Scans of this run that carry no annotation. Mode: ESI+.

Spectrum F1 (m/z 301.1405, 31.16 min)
149.1730 : 59
168.8748 : 6
170.8705 : 35
178.9851 : 9
181.1919 : 26
189.0438 : 18
211.0588 : 23
214.1467 : 43
240.2305 : 100
241.0486 : 20
245.2772 : 66
253.1747 : 16
273.0024 : 14
283.0492 : 48
283.7467 : 22

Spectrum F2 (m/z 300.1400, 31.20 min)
109.0770 : 5
138.9597 : 13
183.7890 : 9
212.1168 : 13
220.1095 : 5
224.1636 : 7
245.1298 : 56
282.0506 : 33
283.0658 : 100

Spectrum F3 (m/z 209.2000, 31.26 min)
100.1170 : 5
139.0084 : 12
148.9488 : 100
166.9661 : 66
182.1259 : 10
191.0292 : 85

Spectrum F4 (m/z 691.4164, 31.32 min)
301.0464 : 21
413.1999 : 100
673.4794 : 14
674.5366 : 5
691.4207 : 10

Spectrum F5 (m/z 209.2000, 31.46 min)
139.0320 : 11
149.0065 : 100
167.0168 : 53
182.1754 : 13
191.0055 : 89

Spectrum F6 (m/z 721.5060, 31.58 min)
387.1306 : 17
442.2709 : 20
465.3663 : 24
575.4947 : 25
585.1542 : 39
591.4030 : 16
595.3467 : 57
597.5297 : 27
633.3925 : 15
635.6942 : 21
636.5254 : 100
647.3488 : 28
661.5186 : 74
662.7109 : 18
663.3740 : 31
675.5010 : 18
676.5253 : 15
685.5485 : 27
694.6456 : 20
702.6389 : 45
703.5001 : 100
704.4138 : 77

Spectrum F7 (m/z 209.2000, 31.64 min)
139.0772 : 13
148.9259 : 100
166.1997 : 5
166.9464 : 45
182.1524 : 10
190.9249 : 90

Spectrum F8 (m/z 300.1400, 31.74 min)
136.9893 : 20
151.0916 : 28
200.0785 : 7
212.2379 : 53
245.0749 : 12
257.2444 : 13
257.9367 : 10
282.3165 : 100
283.3254 : 65

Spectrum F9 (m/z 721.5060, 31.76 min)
308.9501 : 18
368.9314 : 14
533.3873 : 13
535.4679 : 22
551.2115 : 13
562.8108 : 14
585.1678 : 40
586.1060 : 17
595.2715 : 76
597.4189 : 28
635.2598 : 15
636.2448 : 76
637.0805 : 29
647.3350 : 17
661.4739 : 83
662.3906 : 24
663.2940 : 39
664.3920 : 13
685.5228 : 27
702.6130 : 45
703.5490 : 100
704.5367 : 20

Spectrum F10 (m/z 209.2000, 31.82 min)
139.0198 : 10
148.9776 : 100
166.9386 : 45
182.1214 : 12
191.0131 : 93

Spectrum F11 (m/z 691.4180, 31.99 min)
94.1087 : 5
111.1164 : 4
137.8383 : 4
268.2589 : 4
301.1399 : 12
328.8914 : 4
343.1303 : 35
344.7522 : 4
357.1471 : 100
371.1627 : 38
399.3356 : 5
400.8190 : 6
413.2666 : 28
456.1923 : 4
471.7812 : 4
520.2922 : 4
670.6962 : 6
673.4996 : 73
674.3646 : 7

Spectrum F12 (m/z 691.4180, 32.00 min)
301.0477 : 18
413.1721 : 100
631.4429 : 4
673.4520 : 13
674.3605 : 4

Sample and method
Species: Homo sapiens
Acquired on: LTQ Velos ETD
Study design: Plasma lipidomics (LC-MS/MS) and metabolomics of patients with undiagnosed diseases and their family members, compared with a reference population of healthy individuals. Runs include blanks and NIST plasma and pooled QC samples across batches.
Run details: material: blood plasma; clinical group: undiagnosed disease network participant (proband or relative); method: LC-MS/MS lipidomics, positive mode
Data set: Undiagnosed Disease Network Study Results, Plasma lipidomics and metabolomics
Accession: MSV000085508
